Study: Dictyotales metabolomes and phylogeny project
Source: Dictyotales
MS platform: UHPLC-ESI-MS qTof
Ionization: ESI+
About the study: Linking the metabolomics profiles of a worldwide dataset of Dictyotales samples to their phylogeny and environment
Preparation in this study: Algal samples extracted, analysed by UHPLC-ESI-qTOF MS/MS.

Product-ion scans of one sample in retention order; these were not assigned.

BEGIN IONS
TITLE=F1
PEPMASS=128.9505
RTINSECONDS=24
55.9344 999
97.0085 607
71.9333 188
108.9561 184
123.0159 161
84.0819 150
88.9789 138
55.9249 131
120.0232 111
78.9983 104
117.9344 104
67.9315 92
88.0782 85
57.9362 81
123.9427 81
125.9582 77
45.0293 73
71.9241 73
END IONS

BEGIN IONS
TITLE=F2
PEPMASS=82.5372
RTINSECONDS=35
77.0079 999
56.9645 703
78.9858 540
58.9979 326
71.0285 326
56.0491 224
78.0092 214
79.0024 204
60.0498 173
72.9349 112
74.9761 112
END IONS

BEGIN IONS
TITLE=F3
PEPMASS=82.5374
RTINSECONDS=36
56.9650 999
58.9984 700
77.0076 639
80.0339 494
54.9357 453
59.9986 309
71.0291 268
57.0235 216
54.9418 206
58.9316 206
78.0081 206
79.0051 196
81.0278 175
END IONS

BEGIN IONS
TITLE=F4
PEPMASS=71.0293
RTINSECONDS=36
58.9972 999
68.5266 566
68.6320 275
58.9331 236
71.0288 220
64.5934 197
67.9983 142
68.9954 142
59.5219 126
49.9876 94
58.0350 87
END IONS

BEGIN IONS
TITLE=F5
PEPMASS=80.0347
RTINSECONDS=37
77.0081 999
80.0361 658
58.9989 430
74.9255 240
74.0064 215
63.9419 139
END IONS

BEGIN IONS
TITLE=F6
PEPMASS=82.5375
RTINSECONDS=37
56.9649 999
77.0083 795
58.9339 707
58.9976 280
60.9962 251
74.9745 251
81.0262 245
55.9344 187
80.0366 169
74.9263 158
78.0089 134
72.0297 117
79.0069 117
70.9919 111
57.0340 105
54.9381 82
END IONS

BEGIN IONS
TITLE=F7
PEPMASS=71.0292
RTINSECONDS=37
58.9972 999
71.0294 627
59.5227 546
68.5274 488
49.9881 349
68.9930 163
60.3935 128
59.2123 116
END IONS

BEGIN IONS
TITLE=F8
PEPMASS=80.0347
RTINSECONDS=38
56.9676 999
77.0071 287
54.9365 213
58.9973 191
62.0148 128
71.9402 96
END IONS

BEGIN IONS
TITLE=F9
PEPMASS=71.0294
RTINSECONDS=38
58.9974 999
58.9334 551
49.9881 310
68.5283 190
55.9334 155
END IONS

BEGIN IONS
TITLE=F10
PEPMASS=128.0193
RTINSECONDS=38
123.0139 999
118.0343 270
105.0032 131
124.0142 87
84.0799 77
56.9648 54
125.0149 54
128.0219 53
95.0187 44
86.9926 42
END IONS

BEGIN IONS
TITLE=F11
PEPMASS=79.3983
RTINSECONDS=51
63.9975 999
46.9951 516
44.9797 366
61.0107 146
45.9863 134
65.9949 105
48.9913 90
62.0186 64
47.9681 46
END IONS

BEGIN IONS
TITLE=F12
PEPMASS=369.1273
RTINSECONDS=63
164.0316 999
196.0582 318
182.0428 275
165.0352 57
197.0610 46
END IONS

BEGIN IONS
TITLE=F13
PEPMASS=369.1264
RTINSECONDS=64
164.0318 999
182.0435 405
196.0581 348
165.0350 89
183.0465 43
END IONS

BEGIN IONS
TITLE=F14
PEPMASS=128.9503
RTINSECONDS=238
97.0082 999
55.9335 442
82.0666 237
88.0778 205
45.0181 162
57.0316 154
125.9616 138
55.0550 134
109.0594 134
84.0823 126
72.9380 122
71.9296 107
123.9400 99
80.0530 95
108.9617 91
78.9978 87
71.9548 71
84.0480 71
END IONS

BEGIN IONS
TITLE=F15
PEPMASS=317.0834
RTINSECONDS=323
211.0196 999
285.0562 561
317.0838 440
169.0105 415
139.0352 262
169.0217 195
315.2429 181
215.1510 178
97.0302 161
286.0647 130
153.9831 110
123.1222 99
305.0203 99
134.0164 93
225.0414 93
292.8985 93
141.0172 90
311.0845 90
END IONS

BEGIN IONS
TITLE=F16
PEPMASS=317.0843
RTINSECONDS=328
211.0208 999
285.0571 409
317.0828 221
169.0088 220
139.0356 152
141.0155 112
212.0271 67
286.0590 65
END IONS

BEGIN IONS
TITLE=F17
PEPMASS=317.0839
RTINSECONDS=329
211.0217 999
285.0594 391
317.0847 355
169.0108 205
139.0375 109
141.0164 77
212.0243 71
212.0314 59
286.0597 53
167.0332 52
END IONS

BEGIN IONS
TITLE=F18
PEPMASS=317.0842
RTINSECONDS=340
211.0222 999
242.1186 614
285.0573 493
317.0822 387
141.0163 179
260.1259 152
169.0098 120
184.0755 98
167.0365 84
214.1221 79
212.0253 76
214.1278 75
225.0387 72
97.0257 66
224.1039 65
215.1489 64
167.0290 63
149.0690 57
END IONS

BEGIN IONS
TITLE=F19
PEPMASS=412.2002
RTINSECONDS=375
412.1992 999
286.1891 255
175.0734 251
144.0897 237
244.1365 233
262.1425 224
183.9588 220
173.0913 206
74.0714 197
251.1317 193
202.0958 184
221.0952 184
226.1214 184
320.2026 184
158.0479 175
395.2045 170
135.0278 166
291.0476 166
END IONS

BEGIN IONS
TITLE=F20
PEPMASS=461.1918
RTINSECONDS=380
461.1915 999
254.1192 529
114.0563 527
272.1282 520
260.1350 263
142.0523 239
226.1273 239
273.1368 187
401.1677 175
255.1201 135
245.1478 128
227.1081 126
227.1224 124
84.0427 115
213.1223 106
186.1133 97
209.0916 97
401.1920 97
END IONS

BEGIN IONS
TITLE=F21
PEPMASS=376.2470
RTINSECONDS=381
376.2486 999
344.2199 337
312.1968 242
170.0939 218
195.1005 190
214.1259 186
295.1937 170
256.1757 166
153.1093 163
251.0700 159
252.1463 159
169.1016 155
254.1592 155
236.1390 151
239.1375 151
254.1147 151
195.1323 147
202.1518 147
END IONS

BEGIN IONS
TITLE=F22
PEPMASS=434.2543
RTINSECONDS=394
434.2492 999
166.0875 502
318.1827 394
174.0964 363
147.0841 339
370.7560 315
402.2294 279
226.1327 266
172.1091 254
375.1101 248
176.9890 242
403.2317 236
56.0494 230
181.1006 230
288.1644 230
299.1161 224
302.0502 224
397.8438 218
END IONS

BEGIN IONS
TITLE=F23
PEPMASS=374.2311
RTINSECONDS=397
296.2032 999
160.0784 813
278.1986 578
93.0732 554
183.1205 530
251.1960 451
199.1098 433
275.1607 421
254.1337 403
178.0520 385
181.1058 337
251.1806 325
294.1879 325
95.0142 295
135.1240 295
148.0757 277
143.0836 259
167.0376 253
END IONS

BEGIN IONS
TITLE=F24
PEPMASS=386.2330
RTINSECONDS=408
386.2374 999
171.1027 950
170.0979 529
294.1907 327
224.1462 291
326.2146 175
326.2296 166
172.1071 164
95.0893 162
256.1709 143
306.1806 137
222.1333 126
158.1054 122
137.0582 118
237.1525 118
354.2219 116
295.1911 114
196.1176 112
END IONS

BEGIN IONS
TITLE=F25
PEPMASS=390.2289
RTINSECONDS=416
160.0745 999
296.2125 866
390.2274 580
251.1792 526
280.1743 472
95.0891 448
198.1261 423
161.0851 369
186.0911 330
170.1044 325
388.2442 320
256.1808 315
357.1213 315
330.2129 285
209.1300 276
313.2053 276
298.1977 266
326.2564 266
END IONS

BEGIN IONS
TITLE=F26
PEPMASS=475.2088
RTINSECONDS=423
254.1171 999
268.1302 473
226.1198 349
255.1217 325
415.1856 325
286.1531 284
269.1326 278
258.1437 239
258.1534 210
256.1343 207
269.1417 207
130.0520 201
384.1857 201
153.0573 189
183.1179 189
383.1784 183
236.1072 177
415.2073 177
END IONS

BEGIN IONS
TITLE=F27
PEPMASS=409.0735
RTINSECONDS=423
409.0757 999
203.0256 416
139.0378 405
261.0036 344
203.1423 261
217.0383 244
190.1335 239
215.1550 233
297.1561 233
382.7183 228
269.0262 216
145.1018 205
183.1080 194
255.1139 194
261.0268 194
121.0997 189
147.9753 189
209.1019 189
END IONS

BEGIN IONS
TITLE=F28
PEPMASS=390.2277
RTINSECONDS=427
160.0738 999
390.2231 686
171.1013 421
145.0979 356
296.1975 348
161.0895 304
172.1255 269
388.2558 252
251.1784 243
358.2144 230
330.2321 221
177.0979 213
310.1709 209
180.0962 204
275.0072 204
186.0665 200
174.0856 195
372.2112 187
END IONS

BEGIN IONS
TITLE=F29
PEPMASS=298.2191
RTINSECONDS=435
298.2183 999
120.0820 120
192.0957 112
280.2132 107
91.0542 95
223.1233 95
148.0773 91
175.1151 89
108.0798 86
117.0690 84
170.1065 84
196.1114 84
211.1158 71
212.1434 68
151.0555 67
156.0843 65
167.9804 64
270.1878 63
END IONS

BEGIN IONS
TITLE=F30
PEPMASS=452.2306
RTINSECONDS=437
244.1331 999
201.1143 515
452.2361 477
186.0898 404
248.1349 383
230.1148 376
202.1199 360
392.2014 353
188.1062 339
200.1110 322
174.0943 306
186.0972 299
158.0979 277
171.1049 277
230.1232 273
187.0958 214
248.1250 197
316.1547 195
END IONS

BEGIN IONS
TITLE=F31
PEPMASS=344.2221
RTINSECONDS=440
344.2178 999
109.1014 384
119.0544 292
204.1084 224
92.0612 198
172.1128 198
69.0693 186
262.1534 186
196.1111 182
250.1132 182
260.1629 182
133.0848 179
163.0867 179
192.0981 179
209.1263 179
326.2131 179
213.1267 175
214.1334 171
END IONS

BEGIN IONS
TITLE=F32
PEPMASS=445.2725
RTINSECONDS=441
445.2702 999
130.0511 400
93.0700 337
128.0702 303
295.1462 299
427.2688 292
107.0869 277
298.2322 269
247.1556 247
169.1094 243
150.0826 236
385.2110 228
428.2501 228
316.2387 206
443.2189 198
212.1509 195
344.1555 187
251.1203 183
END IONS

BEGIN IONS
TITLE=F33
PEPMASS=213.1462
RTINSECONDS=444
213.1469 999
137.1537 215
70.0667 181
90.9033 164
184.0768 160
107.0539 152
108.9609 152
139.1190 152
142.1210 148
211.1409 143
55.0525 139
111.0819 135
177.1253 135
149.9409 131
182.1200 122
81.0358 118
152.1211 118
125.0757 114
END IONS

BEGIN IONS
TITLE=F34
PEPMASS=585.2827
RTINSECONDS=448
585.2812 999
456.2383 459
457.2449 128
396.2166 55
130.0493 55
568.2516 42
458.2434 24
568.2832 23
525.2557 21
569.2810 20
569.2587 18
END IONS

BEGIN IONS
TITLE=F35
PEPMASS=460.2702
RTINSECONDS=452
460.2691 999
159.1146 109
130.0490 108
376.1846 90
458.2722 87
135.1156 80
144.0683 73
93.0696 72
314.1293 68
442.2542 68
402.2804 65
135.1228 64
280.1306 63
147.1181 61
298.2111 59
107.0902 56
239.1451 53
213.1368 51
END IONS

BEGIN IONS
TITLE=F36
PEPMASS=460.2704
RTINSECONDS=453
460.2706 999
93.0704 138
458.2611 138
428.2550 102
298.2141 96
159.1167 80
185.1108 80
105.0724 75
189.0869 69
119.0838 65
338.1790 65
135.1153 64
130.0531 63
400.2466 63
323.1132 61
109.1013 60
147.0740 58
183.1177 58
END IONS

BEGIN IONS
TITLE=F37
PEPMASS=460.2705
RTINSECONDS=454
460.2698 999
428.2478 139
93.0693 97
428.2663 92
376.1813 85
135.1153 84
222.1425 70
410.2278 69
376.1679 65
382.2591 65
197.0952 63
298.2230 61
213.1254 59
221.1468 59
344.1595 58
159.1177 57
109.1008 56
358.1845 55
END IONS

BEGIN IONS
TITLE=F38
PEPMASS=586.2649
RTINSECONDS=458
586.2724 999
456.2378 357
526.2515 126
130.0492 102
457.2475 92
526.2765 74
568.2607 56
498.2566 54
498.2751 40
527.2786 33
527.2430 32
458.2483 32
396.2169 28
499.2383 26
404.7113 24
396.2508 23
569.2614 23
422.2192 22
END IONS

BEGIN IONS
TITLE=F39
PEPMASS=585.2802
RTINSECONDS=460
585.2885 999
456.2356 721
457.2429 205
130.0504 140
457.2653 139
568.2830 109
526.2383 97
396.2227 90
568.2581 85
458.2368 54
511.2688 39
355.1339 39
569.2598 38
522.5554 36
363.8544 36
569.2756 35
128.0386 31
END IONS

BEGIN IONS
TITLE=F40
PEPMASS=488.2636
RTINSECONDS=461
488.2649 999
456.2418 127
268.1325 73
352.1450 61
404.1697 37
457.2414 33
278.1112 23
397.1903 20
471.2671 18
294.0987 17
324.1167 17
208.0943 14
324.1044 14
278.1010 13
300.1588 12
470.2843 12
312.1902 12
254.1179 12
END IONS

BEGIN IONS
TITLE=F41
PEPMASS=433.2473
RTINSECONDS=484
108.0420 999
433.2503 132
389.2657 112
109.0488 95
390.2586 46
316.1638 40
END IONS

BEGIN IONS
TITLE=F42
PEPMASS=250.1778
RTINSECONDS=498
250.1814 999
59.0482 219
169.9965 192
182.1094 181
105.0689 166
187.9672 158
79.0534 155
153.0058 155
110.0695 143
205.0934 143
145.0978 140
72.9328 136
98.0966 132
171.1162 128
145.0221 121
131.0885 113
94.0615 109
121.1076 109
END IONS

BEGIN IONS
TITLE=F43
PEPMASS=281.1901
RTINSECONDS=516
281.1942 999
239.1418 870
239.1501 674
157.1008 613
142.0780 582
143.0871 484
128.0620 466
79.0582 441
185.1107 429
145.0986 423
182.1092 423
183.1149 417
175.1219 405
105.0712 392
240.1983 386
197.1351 380
179.1178 368
119.0844 355
END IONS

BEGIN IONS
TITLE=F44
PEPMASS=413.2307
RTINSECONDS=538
413.2308 999
171.1165 51
199.1099 47
185.1363 42
173.0981 41
119.0850 39
133.1023 39
175.1104 37
93.0725 36
95.0850 34
161.1287 33
281.1945 32
353.2118 32
197.1429 31
238.1679 30
225.1283 28
225.1631 28
370.2340 28
END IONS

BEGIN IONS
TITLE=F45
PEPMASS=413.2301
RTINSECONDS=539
413.2339 999
175.1132 70
282.2207 45
105.0690 41
133.0305 39
353.2059 38
135.1171 37
107.0870 36
185.1315 34
147.1178 33
199.1089 32
297.1902 31
411.2467 29
109.1002 28
199.1226 28
171.1150 27
299.1972 27
129.0688 27
END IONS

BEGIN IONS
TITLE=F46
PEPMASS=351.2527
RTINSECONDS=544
105.0692 999
259.2050 934
119.0860 838
93.0693 676
121.1010 611
241.1939 594
161.1319 592
95.0851 591
133.1003 580
351.2504 556
147.1155 539
135.1149 500
107.0852 486
175.1479 484
91.0543 474
109.1009 402
131.0853 390
171.1154 364
END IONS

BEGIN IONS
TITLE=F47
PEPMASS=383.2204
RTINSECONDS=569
383.2257 999
381.2222 92
105.0695 65
109.1029 59
241.1639 57
131.0827 54
338.3506 53
381.2055 53
381.2116 53
173.1391 52
188.1584 52
159.1159 48
226.1240 48
93.0695 45
95.0837 45
107.0854 45
322.1884 45
147.1209 42
END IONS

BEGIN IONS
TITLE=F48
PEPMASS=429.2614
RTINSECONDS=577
429.2631 999
427.2467 120
109.1023 107
219.0741 96
427.2278 95
367.2394 82
354.2410 79
368.1856 75
231.1492 67
161.0990 66
388.1956 66
211.1514 65
361.1697 65
157.1034 63
197.1319 63
129.0690 62
318.1487 60
57.0734 57
END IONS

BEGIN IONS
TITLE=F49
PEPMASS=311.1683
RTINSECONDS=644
161.0955 999
135.0435 895
311.1687 462
177.0538 153
162.0997 112
136.0513 77
255.0976 77
178.0602 66
273.1410 66
85.0287 64
251.1125 61
309.1446 58
203.1097 54
240.2351 54
105.0326 49
123.1166 47
131.0656 46
121.1041 43
END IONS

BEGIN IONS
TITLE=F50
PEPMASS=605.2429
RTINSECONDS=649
605.2437 999
501.2318 539
603.2241 457
500.2184 434
529.2308 393
499.2130 241
527.2158 183
530.2413 166
527.2027 161
498.2076 160
528.2354 154
528.2104 143
502.2469 142
545.2341 132
528.2219 126
502.2274 117
546.2230 107
545.2163 98
END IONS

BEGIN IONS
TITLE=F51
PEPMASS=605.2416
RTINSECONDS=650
605.2429 999
603.2332 400
529.2305 285
529.2250 278
500.2214 247
501.2307 244
527.2123 198
499.2155 182
498.2045 139
530.2388 122
528.2142 119
528.2298 110
545.2273 92
531.2158 77
502.2396 77
485.2368 64
546.2401 61
522.2342 59
END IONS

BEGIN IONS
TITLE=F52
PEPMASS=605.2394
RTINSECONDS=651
605.2426 999
603.2307 470
501.2330 423
500.2262 372
500.2188 360
529.2286 337
499.2134 216
530.2311 196
527.2065 194
527.2248 170
498.2113 146
502.2281 142
528.2230 141
545.2195 69
546.2191 56
531.2141 53
485.2299 51
531.1999 50
END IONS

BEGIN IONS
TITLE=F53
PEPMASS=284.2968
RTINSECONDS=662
284.2946 999
107.0853 129
130.1237 113
157.1120 111
282.2843 111
97.0651 106
88.0774 94
102.0922 94
159.1164 86
145.0731 85
175.9987 79
81.0708 76
180.0831 76
282.2225 72
143.0844 69
129.0709 67
147.0839 67
157.1031 67
END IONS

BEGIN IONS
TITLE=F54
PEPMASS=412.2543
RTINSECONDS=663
363.9770 999
151.0776 934
291.1328 841
105.0702 815
95.0851 762
203.1135 762
143.0873 697
352.2458 591
345.7156 565
69.0697 552
93.0692 539
321.1969 526
356.1777 513
235.1309 486
91.0593 460
251.0678 434
282.2207 434
390.2455 434
END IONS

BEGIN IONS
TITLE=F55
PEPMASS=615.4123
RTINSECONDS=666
299.1997 999
300.2046 204
281.1897 134
239.1423 134
109.1008 102
189.1270 96
203.1440 82
215.1429 69
225.1315 67
253.1952 65
298.2169 63
185.1313 63
243.1359 60
213.1260 55
161.0958 48
197.1324 47
596.4161 46
157.0999 46
END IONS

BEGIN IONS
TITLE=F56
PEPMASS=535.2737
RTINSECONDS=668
535.2732 999
507.2760 79
507.2877 70
447.2185 48
434.2621 39
435.2583 39
533.2303 36
434.2477 29
533.3022 27
506.3088 26
533.2144 25
502.2300 22
508.3097 22
505.3371 22
143.0881 21
462.2423 21
507.2216 21
506.2438 21
END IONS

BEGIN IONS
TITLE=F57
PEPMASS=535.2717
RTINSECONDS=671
535.2730 999
507.2720 116
507.2953 103
447.2119 79
533.2355 73
533.2585 57
447.2318 49
507.2386 46
461.2495 44
506.2394 44
515.2411 41
458.2400 39
533.2138 34
175.1168 33
435.2586 33
448.2961 31
479.2548 30
516.2625 30
END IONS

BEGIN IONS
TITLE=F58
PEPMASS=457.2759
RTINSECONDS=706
457.2736 999
413.2452 52
313.1566 48
357.2401 39
203.0639 33
247.0948 33
432.3293 33
173.0293 31
327.1965 31
353.2694 31
135.1141 29
193.1582 29
196.1235 29
422.8890 29
97.1070 25
283.1647 25
454.9193 25
99.0627 23
END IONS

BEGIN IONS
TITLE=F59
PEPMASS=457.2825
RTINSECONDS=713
457.2769 999
165.1616 42
364.3393 42
109.1001 37
173.0605 32
436.5223 32
87.0798 28
195.1201 28
369.2432 28
127.0866 25
399.2801 25
147.1131 23
393.2818 23
455.2677 23
108.0588 19
190.9923 19
95.0863 18
268.2069 18
END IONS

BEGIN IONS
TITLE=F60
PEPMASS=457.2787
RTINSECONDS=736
457.2746 999
313.2121 60
196.1291 46
217.1587 38
242.1532 30
187.0386 26
199.1004 26
147.1300 20
212.1118 19
313.1524 19
356.1026 19
252.1372 17
296.1989 17
314.1618 17
282.1513 16
219.2184 15
455.3244 15
185.1108 13
END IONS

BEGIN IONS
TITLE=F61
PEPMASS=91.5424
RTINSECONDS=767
53.0390 999
78.0400 999
78.0322 877
79.9208 512
52.0277 414
83.0467 390
78.0102 341
67.0524 317
79.0452 317
49.0310 268
82.0127 219
END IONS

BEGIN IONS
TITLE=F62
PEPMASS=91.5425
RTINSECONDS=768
65.0375 999
67.0523 466
53.0007 433
82.0148 333
END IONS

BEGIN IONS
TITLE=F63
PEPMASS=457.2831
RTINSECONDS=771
457.2873 999
135.1152 43
313.1685 31
313.1819 28
314.1337 15
313.1562 13
350.9154 13
102.0648 12
120.0186 10
135.9559 10
354.8849 10
END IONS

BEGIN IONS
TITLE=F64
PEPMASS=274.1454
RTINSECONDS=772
274.1449 999
180.0804 684
167.0728 362
169.0891 310
181.0911 288
181.0830 255
182.0945 255
184.1077 204
106.0654 158
183.0912 156
169.0988 140
168.0767 130
168.0844 117
258.1166 90
168.8846 82
167.0883 76
182.1071 72
197.1091 72
END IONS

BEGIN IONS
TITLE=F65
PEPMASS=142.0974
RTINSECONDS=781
121.9665 999
62.9296 451
100.1173 110
62.9406 107
84.0815 107
108.9564 103
113.1191 96
103.9598 86
127.0616 76
98.9481 72
131.9651 41
END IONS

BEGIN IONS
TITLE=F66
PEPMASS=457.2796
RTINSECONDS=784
457.2793 999
325.7286 60
278.2242 51
45.0349 48
313.1708 46
278.2981 36
313.1612 35
294.0595 34
319.0009 27
438.3052 18
230.9104 16
89.0543 12
102.1250 12
286.1086 12
365.8365 12
END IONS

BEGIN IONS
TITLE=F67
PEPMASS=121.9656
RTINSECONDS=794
121.9664 999
105.0687 437
56.0590 333
95.0837 333
108.0549 333
98.9496 312
106.0668 312
94.0643 291
62.9296 270
97.9665 250
64.9290 208
79.0558 187
83.0596 187
93.0461 187
END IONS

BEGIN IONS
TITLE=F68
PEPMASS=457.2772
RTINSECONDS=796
457.2805 999
442.4692 79
63.8893 50
313.1675 47
173.1323 28
END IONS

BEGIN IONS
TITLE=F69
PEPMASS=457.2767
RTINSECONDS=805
457.2777 999
281.2277 95
369.2287 79
449.9217 52
212.2366 36
315.1627 36
446.4707 36
46.9675 32
452.0308 32
END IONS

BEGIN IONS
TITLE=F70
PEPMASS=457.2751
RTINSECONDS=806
457.2737 999
313.1790 80
314.1657 37
233.8132 30
313.1617 30
454.4840 30
END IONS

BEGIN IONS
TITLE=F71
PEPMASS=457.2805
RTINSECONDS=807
457.2765 999
57.0700 55
131.0414 31
199.0373 31
46.0553 28
447.8151 28
END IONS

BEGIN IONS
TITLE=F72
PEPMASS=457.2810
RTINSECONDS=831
457.2878 999
394.1564 122
420.0545 29
END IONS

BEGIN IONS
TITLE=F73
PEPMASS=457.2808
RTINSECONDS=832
457.2808 999
427.9419 41
346.2198 23
123.0803 21
156.0488 21
414.4861 19
45.0256 18
END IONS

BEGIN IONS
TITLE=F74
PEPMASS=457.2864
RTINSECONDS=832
457.2858 999
282.7204 60
254.2754 39
281.0977 34
141.0521 27
360.0255 21
END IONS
